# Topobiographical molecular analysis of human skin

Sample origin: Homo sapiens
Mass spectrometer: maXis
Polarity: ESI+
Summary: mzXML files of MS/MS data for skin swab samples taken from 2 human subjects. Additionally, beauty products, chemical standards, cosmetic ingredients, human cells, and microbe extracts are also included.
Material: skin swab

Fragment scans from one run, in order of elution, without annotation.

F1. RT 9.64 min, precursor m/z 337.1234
> 20 % at m/z 98.921 / 184.885 / 141.114 / 335.129 / 335.182.

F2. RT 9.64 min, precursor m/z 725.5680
> 20 % at m/z 723.052 / 722.549 / 723.558 / 724.056.
5–20 % at m/z 115.112 / 722.322 / 173.151 / 231.193 / 117.093 / 365.136 / 233.176 / 159.133 / 217.145 / 714.031 / 367.264 / 269.718 / 291.216 / 385.296 / 337.104 / 723.323 / 108.086 / 168.107.

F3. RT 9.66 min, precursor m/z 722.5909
> 20 % at m/z 173.151 / 720.623 / 115.109 / 117.090 / 714.545 / 175.133 / 714.036 / 283.262 / 233.173 / 720.546 / 716.517 / 307.261 / 717.001 / 720.210 / 381.114 / 231.196 / 347.282 / 429.290 / 284.270 / 291.223 / 719.498 / 331.225.

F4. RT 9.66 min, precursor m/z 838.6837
> 20 % at m/z 173.153 / 309.279 / 231.191 / 836.134 / 835.944 / 835.554 / 175.132 / 233.177 / 830.139 / 833.784 / 227.216 / 756.486 / 835.261 / 239.139 / 791.122 / 834.998 / 98.108 / 115.076 / 309.220 / 387.281 / 628.366.
5–20 % at m/z 115.112.

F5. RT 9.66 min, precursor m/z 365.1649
> 20 % at m/z 129.988 / 158.965 / 205.075 / 300.904 / 105.032 / 164.080.

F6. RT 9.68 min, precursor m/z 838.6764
> 20 % at m/z 115.111 / 173.152 / 117.090 / 233.171 / 175.133 / 429.285 / 369.793 / 830.132 / 830.642 / 309.281 / 829.783 / 834.678 / 835.550 / 227.128 / 244.164 / 551.479 / 780.822 / 835.709 / 364.318 / 747.502 / 836.359 / 270.237.

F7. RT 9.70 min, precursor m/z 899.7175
> 20 % at m/z 897.182 / 896.679 / 897.681 / 898.179 / 231.192 / 233.174.
5–20 % at m/z 175.133 / 173.153 / 896.977 / 289.240 / 327.757 / 256.242 / 892.579 / 232.183 / 738.495 / 897.596 / 438.353 / 891.605 / 552.791 / 727.488 / 116.110 / 117.094.

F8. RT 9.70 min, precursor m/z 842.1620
> 20 % at m/z 839.135 / 838.633 / 839.638 / 840.137 / 173.155 / 115.113 / 117.090 / 840.631.
5–20 % at m/z 830.123 / 442.881 / 839.829 / 840.036 / 269.721 / 233.177 / 795.534 / 186.122 / 314.889 / 369.799 / 485.354 / 837.900 / 839.478 / 291.233.

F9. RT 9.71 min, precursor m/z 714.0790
> 20 % at m/z 173.152 / 115.112 / 231.195 / 710.510 / 298.743 / 233.174 / 269.720 / 289.239 / 175.130 / 712.491 / 711.513 / 117.091 / 347.278 / 711.014.
5–20 % at m/z 159.135 / 710.557 / 291.219 / 301.217 / 385.801 / 365.788 / 270.218 / 249.205.

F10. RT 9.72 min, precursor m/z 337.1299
> 20 % at m/z 335.127 / 135.002 / 307.907 / 335.296 / 242.272 / 123.114.

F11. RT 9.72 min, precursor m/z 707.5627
> 20 % at m/z 365.136.
5–20 % at m/z 706.029 / 231.184 / 366.138 / 352.189 / 115.074 / 231.211 / 482.847 / 705.496 / 692.714 / 705.557 / 148.990 / 175.140 / 422.326 / 439.214 / 703.985 / 191.102 / 291.240 / 703.857 / 704.622 / 705.823 / 227.130.

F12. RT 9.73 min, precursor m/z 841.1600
> 20 % at m/z 838.635 / 839.138 / 839.642 / 173.152.
5–20 % at m/z 115.111 / 117.092 / 311.221 / 175.135 / 269.261 / 301.242 / 838.127 / 839.406.
≤ 5 % at m/z 123.942 / 116.118 / 724.723 / 837.986 / 830.624 / 838.906 / 425.330 / 833.084 / 837.111 / 408.315.

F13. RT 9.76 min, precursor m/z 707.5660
> 20 % at m/z 365.137 / 366.139.
5–20 % at m/z 173.153 / 227.202 / 705.489 / 705.538 / 231.196 / 117.090 / 175.135 / 704.507 / 621.300 / 663.453 / 356.276 / 607.393 / 224.174 / 400.766 / 628.421 / 700.870 / 115.114 / 129.988 / 683.250 / 703.779.

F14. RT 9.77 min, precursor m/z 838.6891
> 20 % at m/z 175.133 / 233.170 / 173.153 / 117.089 / 115.114 / 836.729 / 835.608 / 493.394 / 291.210 / 116.115 / 362.909 / 835.551 / 679.954 / 698.446 / 159.131 / 187.928 / 259.217 / 283.184 / 427.309 / 761.438 / 480.387 / 250.259.

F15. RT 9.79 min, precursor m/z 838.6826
> 20 % at m/z 173.152 / 835.069 / 291.213 / 174.157 / 231.192 / 233.176 / 727.513 / 115.112 / 836.613 / 831.126.
5–20 % at m/z 834.944 / 289.240 / 659.472 / 835.555 / 249.150 / 117.091 / 612.470 / 243.177 / 258.165 / 780.871 / 834.699 / 101.098.

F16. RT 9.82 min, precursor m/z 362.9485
> 20 % at m/z 163.075 / 226.949 / 158.966 / 105.031 / 164.080 / 220.909 / 107.968 / 225.928 / 106.038 / 141.129 / 276.880.

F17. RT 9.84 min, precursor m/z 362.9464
> 20 % at m/z 163.073 / 226.951 / 164.078 / 105.034 / 360.369 / 214.962 / 140.061 / 165.079 / 361.209 / 158.965.

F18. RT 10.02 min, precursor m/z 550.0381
> 20 % at m/z 527.025 / 538.531 / 527.527 / 539.032 / 115.966 / 539.534.
5–20 % at m/z 537.532 / 509.006 / 519.041 / 540.041 / 526.021 / 545.988 / 546.048 / 151.988 / 528.022 / 540.526 / 542.525 / 369.892 / 545.555 / 117.965 / 228.915 / 408.045.
